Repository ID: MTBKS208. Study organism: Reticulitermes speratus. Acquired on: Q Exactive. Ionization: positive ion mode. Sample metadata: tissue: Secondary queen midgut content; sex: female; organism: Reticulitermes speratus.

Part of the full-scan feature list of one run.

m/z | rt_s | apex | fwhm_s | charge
292.0282 | 809 | 2.3e4 | 95 | -
480.2340 | 809 | 2.2e4 | 22 | -
304.2665 | 811 | 4.2e4 | 23 | -
414.2696 | 811 | 2.4e4 | 102 | -
433.8783 | 811 | 2.3e4 | 94 | -
315.1413 | 813 | 2.5e4 | 108 | -
242.2114 | 817 | 3.9e4 | 11 | -
412.3785 | 817 | 2.5e4 | 11 | -
430.2435 | 817 | 2.4e4 | 22 | -
496.3399 | 819 | 9.3e4 | 16 | 1
336.3109 | 819 | 5.6e4 | 11 | -
544.3375 | 819 | 4.1e4 | 16 | -
314.8501 | 819 | 2.3e4 | 58 | -
458.3843 | 821 | 5.5e4 | 9 | -
408.2934 | 821 | 5.2e4 | 7 | -
386.2537 | 821 | 2.3e4 | 46 | -
702.5367 | 822 | 3.8e4 | 76 | -
401.7637 | 822 | 2.2e4 | 32 | -
512.3309 | 824 | 3.6e4 | 15 | -
380.9485 | 824 | 2.4e4 | 211 | -
275.2580 | 826 | 8.5e4 | 11 | -
304.2662 | 826 | 4.1e4 | 9 | -
323.9570 | 826 | 2.3e4 | 56 | -
292.2845 | 827 | 6.9e4 | 11 | -
746.5629 | 827 | 3.0e4 | 83 | -
323.9318 | 827 | 2.3e4 | 42 | -
564.3592 | 835 | 6.9e4 | 1022 | -
326.3053 | 835 | 2.8e4 | 12 | -
302.9715 | 836 | 3.5e4 | 43 | -
403.2325 | 836 | 2.7e4 | 49 | -
335.9711 | 836 | 2.4e4 | 51 | -
272.9377 | 838 | 2.2e4 | 23 | -
614.4839 | 839 | 4.7e4 | 133 | -
485.8344 | 839 | 2.4e4 | 36 | -
240.9302 | 839 | 2.2e4 | 43 | -
477.3534 | 841 | 5.2e4 | 13 | -
332.2069 | 841 | 2.4e4 | 20 | -
454.2779 | 843 | 5.5e4 | 21 | -
350.3265 | 843 | 4.3e4 | 46 | -
565.3624 | 843 | 3.2e4 | 55 | -
226.1801 | 843 | 3.0e4 | 28 | -
415.3419 | 843 | 2.4e4 | 107 | -
319.2994 | 846 | 3.3e4 | 10 | -
449.3224 | 846 | 2.4e4 | 22 | -
376.3185 | 847 | 1.2e5 | 10 | 1
502.2905 | 847 | 7.5e4 | 12 | -
244.1907 | 847 | 4.4e4 | 28 | -
470.2514 | 849 | 6.8e4 | 26 | -
306.3001 | 849 | 5.0e4 | 41 | -
393.3167 | 849 | 2.8e4 | 21 | -
339.2893 | 849 | 2.4e4 | 8 | -
408.2876 | 851 | 6.6e4 | 10 | -
242.2114 | 851 | 5.6e4 | 11 | -
298.8773 | 851 | 4.2e4 | 74 | -
289.2736 | 851 | 3.9e4 | 41 | -
369.9284 | 851 | 3.0e4 | 114 | -
271.2267 | 851 | 2.6e4 | 16 | -
458.8738 | 851 | 2.3e4 | 20 | -
917.5732 | 851 | 2.3e4 | 21 | -
433.3790 | 853 | 5.3e4 | 10 | -
512.3303 | 853 | 2.6e4 | 21 | -
304.2301 | 857 | 3.7e4 | 194 | -
385.9912 | 857 | 2.3e4 | 18 | -
526.4317 | 859 | 4.8e4 | 158 | -
570.4578 | 859 | 4.4e4 | 209 | -
237.1640 | 859 | 4.0e4 | 85 | -
533.8425 | 859 | 3.2e4 | 66 | -
834.2398 | 859 | 2.9e4 | 173 | -
392.3134 | 863 | 1.1e5 | 11 | -
408.2875 | 863 | 9.0e4 | 9 | -
384.3470 | 863 | 7.7e4 | 9 | -
354.3367 | 863 | 6.9e4 | 9 | -
278.1518 | 863 | 2.6e4 | 8 | -
265.0078 | 863 | 2.4e4 | 131 | -
415.3893 | 865 | 1.2e5 | 9 | -
262.1777 | 865 | 5.2e4 | 9 | -
394.3526 | 865 | 4.0e4 | 60 | -
480.2342 | 865 | 2.2e4 | 19 | -
833.2414 | 867 | 3.4e4 | 73 | -
330.0084 | 867 | 2.4e4 | 33 | -
432.2956 | 868 | 1.3e5 | 17 | 1
243.0427 | 868 | 3.5e4 | 71 | -
227.2005 | 868 | 2.3e4 | 32 | -
309.9481 | 870 | 3.0e4 | 92 | -
271.2054 | 870 | 2.9e4 | 10 | -
296.9709 | 870 | 2.6e4 | 103 | -
371.3156 | 870 | 2.3e4 | 161 | -
374.3029 | 872 | 6.7e4 | 13 | -
482.4053 | 872 | 5.1e4 | 162 | -
338.9072 | 872 | 3.1e4 | 22 | -
544.3377 | 872 | 3.1e4 | 13 | -
335.2944 | 872 | 2.9e4 | 11 | -
477.3535 | 872 | 2.6e4 | 14 | -
283.2254 | 872 | 2.3e4 | 451 | -
390.2769 | 874 | 4.4e4 | 11 | -
269.2263 | 874 | 2.6e4 | 9 | -
452.3220 | 874 | 2.5e4 | 14 | -
340.3211 | 876 | 4.9e4 | 7 | -
285.9689 | 878 | 2.9e4 | 15 | -
476.3067 | 880 | 2.7e4 | 147 | -
